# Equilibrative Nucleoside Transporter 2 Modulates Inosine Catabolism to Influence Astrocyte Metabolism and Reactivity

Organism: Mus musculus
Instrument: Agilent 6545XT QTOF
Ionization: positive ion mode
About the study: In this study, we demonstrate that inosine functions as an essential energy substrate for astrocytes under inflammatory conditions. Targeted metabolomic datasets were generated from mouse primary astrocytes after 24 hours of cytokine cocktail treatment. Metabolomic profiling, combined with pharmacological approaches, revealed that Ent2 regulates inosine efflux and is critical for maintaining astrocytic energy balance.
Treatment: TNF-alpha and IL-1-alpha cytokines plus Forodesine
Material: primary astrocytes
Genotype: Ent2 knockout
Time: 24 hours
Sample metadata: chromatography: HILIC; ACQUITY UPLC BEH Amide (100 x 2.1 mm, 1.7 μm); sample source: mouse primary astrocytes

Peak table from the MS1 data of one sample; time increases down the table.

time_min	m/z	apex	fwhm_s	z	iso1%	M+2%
4.29	202.179	3.6e2	3	-	-	-
4.29	90.054	2.5e2	3	-	-	-
4.30	81.070	2.7e2	5	-	-	-
4.31	358.216	8.7e2	10	-	-	-
4.31	225.131	3.8e2	9	-	-	-
4.31	438.723	2.5e2	8	-	-	-
4.31	437.301	2.5e2	3	-	-	-
4.32	130.050	3.7e2	12	-	-	-
4.32	157.169	2.5e2	4	-	-	-
4.33	364.200	5.2e2	6	-	-	-
4.33	86.060	2.5e2	4	-	-	-
4.34	128.126	6.3e2	65	-	-	-
4.34	370.752	3.6e2	11	-	-	-
4.34	156.149	3.4e2	5	-	-	-
4.34	135.044	2.8e2	9	-	-	-
4.34	298.813	9.4e2	15	-	-	-
4.34	405.208	9.3e2	6	-	-	-
4.34	436.724	5.5e2	13	-	-	-
4.34	314.786	4.6e2	13	-	-	-
4.34	588.189	3.9e2	6	-	-	-
4.34	322.831	3.3e2	6	-	-	-
4.34	253.201	2.8e2	5	-	-	-
4.35	354.779	7.1e2	15	-	-	-
4.35	82.998	3.0e2	6	-	-	-
4.35	476.716	2.9e2	6	-	-	-
4.36	404.776	4.2e2	12	-	-	-
4.38	204.226	3.5e2	15	-	-	-
4.39	576.062	4.1e2	2	-	-	-
4.40	574.263	5.5e2	3	-	-	-
4.40	125.071	2.6e2	4	-	-	-
4.41	108.080	3.4e2	6	-	-	-
4.42	381.078	8.1e2	5	-	-	-
4.44	140.126	3.7e2	3	-	-	-
4.45	470.236	3.7e2	5	-	-	-
4.45	222.112	2.7e2	5	-	-	-
4.46	499.010	9.5e2	3	-	-	-
4.46	483.037	7.7e2	3	-	-	-
4.46	290.134	6.3e2	3	-	-	-
4.46	294.057	4.4e2	3	-	-	-
4.46	430.012	3.5e2	2	-	-	-
4.47	348.067	6.3e2	3	-	-	-
4.47	219.025	6.2e2	2	-	-	-
4.47	520.991	5.2e2	2	-	-	-
4.47	392.057	5.0e2	2	-	-	-
4.48	536.965	3.7e2	2	-	-	-
4.49	200.094	3.5e2	4	-	-	-
4.49	79.054	3.4e2	4	-	-	-
4.49	262.128	1.2e3	4	-	-	-
4.49	258.181	8.7e2	6	-	-	-
4.49	496.995	4.5e2	3	-	-	-
4.49	481.021	4.4e2	2	-	-	-
4.50	99.044	3.1e2	6	-	-	-
4.50	429.238	2.7e2	8	-	-	-
4.51	185.175	8.5e2	5	-	-	-
4.51	99.093	8.5e2	5	-	-	-
4.51	149.023	2.5e2	2	-	-	-
4.52	229.979	1.1e3	4	-	-	-
4.52	414.988	8.6e2	3	-	-	-
4.52	57.034	5.4e2	5	-	-	-
4.52	330.213	5.0e2	3	-	-	-
4.52	91.054	4.2e2	5	-	-	-
4.52	226.210	3.6e2	8	-	-	-
4.52	247.952	3.2e2	3	-	-	-
4.53	430.962	1.5e3	3	-	-	-
4.53	446.935	1.2e3	3	-	-	-
4.53	207.997	1.0e3	4	-	-	-
4.53	468.917	9.7e2	4	-	-	-
4.53	241.130	8.8e2	5	-	-	-
4.53	293.163	7.6e2	6	-	-	-
4.53	452.944	7.4e2	4	-	-	-
4.53	263.926	5.5e2	4	-	-	-
4.53	113.023	5.4e2	4	-	-	-
4.53	637.952	5.1e2	2	-	-	-
4.53	131.033	4.6e2	3	-	-	-
4.53	675.907	4.6e2	3	-	-	-
4.53	192.024	4.3e2	2	-	-	-
4.53	653.926	4.1e2	3	-	-	-
4.53	437.301	3.4e2	12	-	-	-
4.54	124.087	5.9e2	29	-	-	-
4.54	218.124	4.7e2	3	-	-	-
4.54	484.892	4.1e2	3	-	-	-
4.57	96.080	8.5e2	75	-	-	-
4.57	129.102	6.0e2	12	-	-	-
4.57	186.197	4.0e2	12	-	-	-
4.57	82.998	3.5e2	16	-	-	-
4.58	178.873	1.2e3	4	-	-	-
4.58	162.899	4.4e2	4	-	-	-
4.59	298.813	5.3e2	2	-	-	-
4.59	144.927	5.2e2	4	-	-	-
4.59	354.779	4.4e2	2	-	-	-
4.59	77.038	4.3e2	10	-	-	-
4.59	79.054	4.3e2	2	-	-	-
4.59	75.092	3.8e2	36	-	-	-
4.59	113.060	3.2e2	4	-	-	-
4.59	135.044	2.7e2	5	-	-	-
4.59	103.955	4.9e2	4	-	-	-
4.61	140.125	3.0e2	8	-	-	-
4.62	88.039	4.9e2	5	-	-	-
4.62	440.886	4.5e2	3	-	-	-
4.63	347.084	1.1e3	3	-	-	-
